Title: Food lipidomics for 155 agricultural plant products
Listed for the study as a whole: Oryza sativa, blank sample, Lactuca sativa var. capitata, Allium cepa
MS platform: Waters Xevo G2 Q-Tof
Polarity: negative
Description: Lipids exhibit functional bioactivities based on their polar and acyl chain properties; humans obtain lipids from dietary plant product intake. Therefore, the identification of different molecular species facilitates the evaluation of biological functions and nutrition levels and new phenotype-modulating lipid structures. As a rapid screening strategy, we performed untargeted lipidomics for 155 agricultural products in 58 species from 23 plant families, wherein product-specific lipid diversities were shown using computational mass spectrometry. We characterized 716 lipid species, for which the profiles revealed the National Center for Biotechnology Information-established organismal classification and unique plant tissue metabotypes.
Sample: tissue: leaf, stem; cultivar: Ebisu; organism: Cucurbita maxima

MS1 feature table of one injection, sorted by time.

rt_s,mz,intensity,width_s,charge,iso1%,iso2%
569,129.937,4.5e2,2,-,-,-
569,485.287,3.4e2,2,-,-,-
569,293.172,2.3e2,2,-,-,-
570,199.806,3.9e2,3,-,-,-
570,320.714,3.9e2,1,-,-,-
570,201.955,2.5e2,4,-,-,-
570,322.716,3.7e2,2,-,-,-
570,136.054,2.9e2,3,-,-,-
570,109.043,7.5e2,2,-,-,-
571,127.052,2.8e2,2,-,-,-
571,485.279,2.5e2,3,-,-,-
571,146.964,4.7e2,1,-,-,-
571,868.608,7.3e2,2,-,-,-
571,937.541,5.4e2,4,1,63,31
571,142.883,2.6e2,2,-,-,-
572,134.033,6.6e2,1,-,-,-
572,692.443,3.4e2,3,-,-,-
572,698.492,2.6e2,4,-,-,-
572,137.030,2.4e2,2,-,-,-
572,187.940,2.5e2,5,-,-,-
572,106.042,2.2e2,3,-,-,-
573,100.933,4.6e2,8,-,-,-
573,672.467,3.7e2,2,-,-,-
573,937.523,5.2e2,2,-,-,-
573,124.051,3.3e2,2,-,-,-
573,673.494,2.3e2,3,-,-,-
574,127.047,3.7e2,4,-,-,-
575,695.469,5.3e2,5,-,-,-
575,146.877,2.3e2,2,-,-,-
575,670.458,6.4e2,1,-,-,-
575,756.433,3.2e2,2,-,-,-
575,197.809,7.9e2,10,-,-,-
575,672.474,5.6e2,2,-,-,-
575,144.877,4.7e2,2,-,-,-
575,107.023,2.8e2,3,-,-,-
576,737.437,4.1e2,2,-,-,-
576,221.841,3.7e2,1,-,-,-
576,160.841,2.4e2,4,-,-,-
576,199.805,2.2e2,2,-,-,-
576,692.428,3.1e2,7,-,-,-
576,100.934,3.9e2,1,-,-,-
576,123.055,2.4e2,4,-,-,-
576,952.530,2.2e2,2,-,-,-
576,195.807,4.6e2,6,-,-,-
577,142.878,6.0e2,1,-,-,-
577,767.411,3.8e2,1,-,-,-
577,732.441,2.3e2,2,-,-,-
577,693.449,7.9e2,4,1,38,-
577,697.477,4.2e2,3,-,-,-
577,938.530,3.5e2,3,-,-,-
577,219.844,3.1e2,3,-,-,-
577,694.470,2.9e2,2,-,-,-
577,699.709,4.6e2,3,-,-,-
578,322.716,7.2e2,1,-,-,-
578,195.813,5.0e2,3,-,-,-
578,221.845,2.5e2,2,-,-,-
578,673.478,2.4e2,2,-,-,-
578,695.466,5.6e2,3,-,-,-
578,697.489,4.5e2,1,-,-,-
578,672.461,3.7e2,3,-,-,-
578,106.038,3.1e2,5,-,-,-
578,197.802,3.8e2,3,-,-,-
579,727.411,3.0e2,3,-,-,-
579,793.435,2.9e2,3,-,-,-
579,100.933,7.3e2,1,-,-,-
580,136.049,2.4e2,5,-,-,-
580,187.939,2.0e2,3,-,-,-
580,144.880,5.1e2,1,-,-,-
581,219.843,4.0e2,2,-,-,-
581,162.834,3.2e2,2,-,-,-
581,142.885,2.6e2,2,-,-,-
581,674.701,2.4e2,2,-,-,-
581,109.037,7.7e2,1,-,-,-
581,700.701,2.5e2,2,-,-,-
581,1005.867,3.9e2,2,-,-,-
581,137.010,3.7e2,1,-,-,-
582,697.487,5.5e2,3,-,-,-
582,320.714,4.8e2,1,-,-,-
582,146.964,2.9e2,2,-,-,-
582,694.441,2.2e2,2,-,-,-
582,123.057,2.5e2,1,-,-,-
582,430.626,2.4e2,3,-,-,-
583,693.446,6.5e2,2,-,-,-
583,282.920,2.1e2,2,-,-,-
583,195.808,4.1e2,4,-,-,-
583,257.820,2.8e2,3,-,-,-
583,1004.841,6.3e2,2,-,-,-
583,221.844,2.4e2,3,-,-,-
584,158.974,4.7e2,3,-,-,-
584,939.535,4.6e2,2,-,-,-
584,951.515,3.2e2,2,-,-,-
584,199.805,2.9e2,2,-,-,-
584,138.021,2.4e2,2,-,-,-
584,937.532,5.6e2,3,-,-,-
584,199.810,3.1e2,3,-,-,-
584,136.052,2.0e2,3,-,-,-
584,187.946,3.8e2,3,-,-,-
585,672.482,5.3e2,1,-,-,-
585,100.935,4.7e2,5,-,-,-
585,692.435,3.8e2,3,-,-,-
585,134.037,3.4e2,1,-,-,-
585,675.687,2.2e2,3,-,-,-
585,139.050,2.1e2,1,-,-,-
586,322.717,4.5e2,2,-,-,-
586,694.447,3.4e2,3,-,-,-
586,696.470,2.8e2,4,-,-,-
586,107.026,5.7e2,2,-,-,-
586,187.940,2.2e2,8,-,-,-
586,937.535,6.7e2,4,-,-,-
587,674.695,5.7e2,6,-,-,-
587,195.810,4.6e2,3,-,-,-
587,697.484,6.4e2,5,-,-,-
587,938.535,5.3e2,3,-,-,-
587,110.031,2.2e2,3,-,-,-
588,671.471,8.2e2,3,1,52,-
588,1003.856,2.5e2,3,-,-,-
588,699.491,2.2e2,2,-,-,-
588,953.522,2.2e2,1,-,-,-
588,199.803,3.0e2,4,-,-,-
589,158.976,5.8e2,5,-,-,-
589,754.423,3.1e2,3,-,-,-
589,106.045,5.9e2,2,-,-,-
589,142.881,4.3e2,2,-,-,-
589,144.882,3.7e2,3,-,-,-
589,485.288,3.5e2,7,-,-,-
589,127.051,2.6e2,4,-,-,-
589,216.910,2.4e2,4,-,-,-
589,732.450,2.1e2,4,-,-,-
589,318.715,2.5e2,3,-,-,-
590,136.046,2.9e2,3,-,-,-
590,951.519,2.0e2,2,-,-,-
590,673.677,2.3e2,2,-,-,-
590,146.880,2.1e2,1,-,-,-
590,952.511,3.1e2,3,-,-,-
591,257.824,2.3e2,2,-,-,-
591,695.466,6.1e2,4,-,-,-
591,938.534,5.2e2,4,-,-,-
591,197.807,5.1e2,5,-,-,-
591,134.037,2.2e2,4,-,-,-
591,219.842,4.3e2,2,-,-,-
591,150.066,3.9e2,2,-,-,-
591,197.810,3.6e2,2,-,-,-
592,130.042,2.1e2,3,-,-,-
592,182.838,2.0e2,2,-,-,-
592,694.444,2.3e2,3,-,-,-
592,320.717,5.0e2,7,-,-,-
592,322.721,2.2e2,2,-,-,-
592,121.039,2.2e2,2,-,-,-
592,791.414,2.5e2,3,-,-,-
593,696.466,3.0e2,2,-,-,-
593,139.049,2.1e2,1,-,-,-
593,158.972,5.0e2,4,-,-,-
593,219.846,4.9e2,2,-,-,-
593,699.494,2.5e2,2,-,-,-
593,767.426,2.0e2,2,-,-,-
593,144.881,5.3e2,5,-,-,-
594,195.813,5.1e2,2,-,-,-
594,697.471,4.2e2,4,-,-,-
594,322.711,3.7e2,2,-,-,-
594,937.542,4.6e2,3,-,-,-
594,694.455,2.3e2,2,-,-,-
594,221.841,2.1e2,4,-,-,-
595,674.481,2.7e2,1,-,-,-
595,162.839,2.4e2,2,-,-,-
595,146.964,2.1e2,3,-,-,-
596,100.933,6.7e2,3,-,-,-
596,158.977,3.4e2,2,-,-,-
596,110.036,2.5e2,1,-,-,-
596,767.414,2.3e2,2,-,-,-
596,938.534,2.1e2,3,-,-,-
596,187.945,2.0e2,3,-,-,-
596,123.053,4.2e2,1,-,-,-
596,138.019,2.4e2,2,-,-,-
597,693.447,6.9e2,6,-,-,-
597,106.045,2.7e2,3,-,-,-
597,672.467,7.2e2,2,-,-,-
598,695.468,4.8e2,3,-,-,-
598,937.520,3.3e2,1,-,-,-
598,119.946,2.2e2,2,-,-,-
599,320.715,4.0e2,2,-,-,-
599,673.483,4.0e2,1,-,-,-
599,696.475,3.9e2,1,-,-,-
599,142.882,3.8e2,6,-,-,-
599,123.059,2.0e2,3,-,-,-
600,692.437,7.0e2,1,-,-,-
600,144.884,4.1e2,4,-,-,-
600,432.626,2.6e2,1,-,-,-
600,755.437,2.2e2,4,-,-,-
600,195.814,4.1e2,2,-,-,-
600,937.542,4.1e2,4,1,90,62
600,139.010,3.3e2,2,-,-,-
600,485.283,2.6e2,3,-,-,-
600,670.456,7.1e2,3,-,-,-
600,134.039,3.4e2,2,-,-,-
600,106.040,3.1e2,2,-,-,-
600,896.642,2.1e2,1,1,36,-
601,197.809,6.1e2,9,-,-,-
601,694.461,2.7e2,3,-,-,-
601,767.422,2.6e2,2,-,-,-
601,221.845,2.3e2,2,-,-,-
601,951.535,5.6e2,1,-,-,-
601,697.487,3.2e2,4,-,-,-
601,322.714,4.5e2,2,-,-,-
602,691.441,8.0e2,2,-,-,-
602,320.715,4.4e2,5,-,-,-
602,100.928,4.2e2,4,-,-,-
602,952.540,3.1e2,3,-,-,-
602,324.717,2.2e2,2,-,-,-
603,322.721,6.4e2,2,-,-,-
603,158.977,4.8e2,1,-,-,-
603,100.937,4.8e2,2,-,-,-
603,951.529,3.7e2,1,-,-,-
603,695.468,6.4e2,2,-,-,-
603,673.487,4.1e2,2,-,-,-
603,199.805,2.2e2,1,-,-,-
604,789.411,2.6e2,2,-,-,-
604,288.752,2.2e2,2,-,-,-
605,695.463,5.3e2,3,-,-,-
605,673.476,3.1e2,4,-,-,-
605,146.883,2.1e2,1,-,-,-
605,672.463,5.1e2,3,-,-,-
605,158.975,3.6e2,6,-,-,-
606,693.458,8.0e2,4,-,-,-
606,318.720,3.7e2,1,-,-,-
606,732.447,2.8e2,2,-,-,-
606,226.900,2.1e2,2,-,-,-
606,168.987,4.5e2,3,-,-,-
606,187.944,4.4e2,2,-,-,-
606,231.933,2.0e2,2,-,-,-
607,144.882,4.0e2,7,-,-,-
607,952.525,2.1e2,4,-,-,-
607,691.435,7.5e2,4,-,-,-
607,100.933,5.2e2,8,-,-,-
607,937.540,4.4e2,3,-,-,-
607,123.053,2.1e2,2,-,-,-
607,939.556,4.8e2,1,-,-,-
607,485.278,2.4e2,3,-,-,-
607,485.290,4.2e2,3,-,-,-
607,127.052,3.4e2,3,-,-,-
608,199.805,2.5e2,2,-,-,-
608,693.439,7.7e2,2,-,-,-
608,753.410,2.8e2,2,-,-,-
608,142.885,6.7e2,3,-,-,-
609,938.527,5.4e2,2,-,-,-
609,137.012,2.3e2,1,-,-,-
609,756.453,2.4e2,2,-,-,-
610,693.450,6.0e2,2,-,-,-
610,320.717,3.6e2,2,-,-,-
610,673.480,2.9e2,2,-,-,-
610,167.879,2.2e2,2,-,-,-
610,767.419,2.0e2,2,-,-,-
610,696.459,3.3e2,3,-,-,-
611,670.461,7.4e2,4,-,-,-
611,142.880,2.2e2,2,-,-,-
611,938.530,4.4e2,2,-,-,-
611,144.878,3.7e2,1,-,-,-
611,137.035,2.1e2,2,-,-,-
612,124.054,2.4e2,3,-,-,-
612,322.715,3.3e2,4,-,-,-
612,485.282,2.5e2,2,-,-,-
612,100.933,4.6e2,1,-,-,-
612,158.973,3.8e2,1,-,-,-
612,697.480,3.4e2,2,-,-,-
613,199.809,4.2e2,2,-,-,-
613,937.538,3.6e2,4,-,-,-
613,320.715,4.3e2,2,-,-,-
613,692.432,3.0e2,2,-,-,-
613,672.481,2.2e2,2,-,-,-
613,197.809,6.2e2,6,-,-,-
613,100.937,3.5e2,1,-,-,-
614,195.813,5.0e2,7,-,-,-
614,695.464,4.7e2,5,-,-,-
614,182.840,2.1e2,4,-,-,-
614,106.041,2.5e2,2,-,-,-
614,693.449,6.7e2,12,-,-,-
614,324.965,4.6e2,2,-,-,-
615,144.884,4.9e2,1,-,-,-
616,756.437,2.5e2,2,-,-,-
616,701.723,3.0e2,3,-,-,-
616,938.544,3.6e2,2,-,-,-
616,204.942,2.9e2,2,-,-,-
616,137.011,2.3e2,2,-,-,-
616,699.488,2.1e2,3,-,-,-
617,219.846,3.5e2,3,-,-,-
617,221.850,4.6e2,4,-,-,-
617,937.552,4.4e2,3,-,-,-
617,158.972,3.7e2,2,-,-,-
617,940.543,2.9e2,1,-,-,-
618,697.488,3.9e2,10,-,-,-
618,938.534,3.7e2,1,-,-,-
618,142.881,2.7e2,4,-,-,-
618,694.453,2.6e2,2,-,-,-
618,485.281,2.2e2,3,-,-,-
619,734.455,2.9e2,1,-,-,-
619,320.714,3.6e2,4,-,-,-
619,695.467,7.1e2,2,-,-,-
619,670.453,6.0e2,3,-,-,-
619,219.849,3.8e2,2,-,-,-
619,121.042,2.3e2,2,-,-,-
619,673.482,3.2e2,2,-,-,-
620,144.884,3.1e2,3,-,-,-
620,255.821,2.3e2,2,-,-,-
620,123.055,6.6e2,2,-,-,-
620,692.446,3.0e2,3,-,-,-
620,261.889,2.6e2,2,-,-,-
620,139.005,2.0e2,2,-,-,-
620,324.717,2.3e2,6,-,-,-
620,485.279,2.1e2,1,-,-,-
620,320.718,4.7e2,3,-,-,-
621,937.536,6.0e2,5,-,-,-
621,692.429,4.7e2,1,-,-,-
621,221.843,2.7e2,2,-,-,-
621,939.549,2.7e2,2,-,-,-
621,231.934,2.5e2,2,-,-,-
621,158.968,4.1e2,3,-,-,-
622,130.042,2.1e2,3,-,-,-
622,142.884,3.7e2,2,-,-,-
622,695.456,6.0e2,2,-,-,-
622,322.715,4.2e2,6,-,-,-
622,691.439,8.1e2,2,-,-,-
622,106.043,2.9e2,2,-,-,-
622,199.807,2.6e2,2,-,-,-
623,951.513,2.8e2,2,-,-,-
623,106.038,2.2e2,3,-,-,-
623,485.287,2.7e2,2,-,-,-
623,148.050,2.0e2,2,-,-,-
623,672.468,7.0e2,5,-,-,-
623,100.934,5.4e2,2,-,-,-
623,937.530,4.1e2,2,-,-,-
623,694.456,3.8e2,5,-,-,-
623,322.718,3.2e2,4,-,-,-
623,123.055,2.5e2,2,-,-,-
624,670.457,8.0e2,11,-,-,-
624,158.977,4.0e2,1,-,-,-
624,699.499,2.4e2,2,-,-,-
625,142.880,4.3e2,1,-,-,-
625,195.812,4.0e2,5,-,-,-
625,110.041,3.5e2,2,-,-,-
625,693.456,6.5e2,3,-,-,-
625,127.051,2.3e2,3,-,-,-
626,697.475,5.3e2,1,-,-,-
626,755.439,3.0e2,2,-,-,-
626,698.484,2.4e2,4,-,-,-
627,121.027,2.4e2,2,-,-,-
627,937.526,3.0e2,1,-,-,-
627,136.050,2.4e2,4,-,-,-
627,756.453,2.4e2,2,-,-,-
627,116.022,2.7e2,1,-,-,-
627,673.491,2.7e2,2,-,-,-
628,695.468,4.0e2,5,-,-,-
628,158.977,3.7e2,2,-,-,-
628,144.881,6.4e2,4,-,-,-
628,672.470,4.5e2,1,-,-,-
628,692.438,4.3e2,5,-,-,-
628,106.038,3.1e2,2,-,-,-
629,733.421,3.6e2,2,-,-,-
629,789.372,2.8e2,1,-,-,-
629,100.933,6.2e2,1,-,-,-
629,160.839,3.9e2,1,-,-,-
629,939.535,3.2e2,1,-,-,-
629,485.281,3.9e2,2,-,-,-
629,697.488,3.4e2,3,-,-,-
629,231.929,3.1e2,2,-,-,-
629,245.950,2.0e2,2,-,-,-
630,226.897,2.0e2,2,-,-,-
630,320.722,3.2e2,2,-,-,-
630,120.056,2.8e2,2,-,-,-
630,938.535,2.3e2,3,-,-,-
630,695.468,4.1e2,1,-,-,-
630,127.052,2.9e2,2,-,-,-
630,951.507,5.5e2,1,-,-,-
631,693.449,6.4e2,1,-,-,-
631,142.884,6.2e2,2,-,-,-
631,937.538,4.5e2,3,-,-,-
631,146.967,2.7e2,2,-,-,-
631,673.468,2.4e2,1,-,-,-
632,279.915,2.4e2,2,-,-,-
632,938.531,5.6e2,1,-,-,-
632,195.810,2.6e2,2,-,-,-
633,197.806,5.2e2,5,-,-,-
633,158.976,3.5e2,1,-,-,-
633,694.450,3.8e2,4,-,-,-
633,157.933,3.5e2,1,-,-,-
633,692.440,2.7e2,1,-,-,-
633,124.055,2.9e2,2,-,-,-
633,146.881,2.0e2,2,-,-,-
633,320.717,6.1e2,4,-,-,-
634,695.466,7.7e2,4,-,-,-
634,697.477,6.4e2,2,-,-,-
634,691.430,6.0e2,5,-,-,-
634,146.966,2.3e2,1,-,-,-
635,937.516,7.2e2,1,-,-,-
635,756.450,2.6e2,2,-,-,-
635,322.718,2.4e2,2,-,-,-
635,698.496,2.1e2,3,-,-,-
635,142.883,6.0e2,1,-,-,-
635,127.050,3.5e2,2,-,-,-
635,106.040,2.0e2,2,-,-,-
636,692.431,3.2e2,2,-,-,-
636,201.952,2.3e2,2,-,-,-
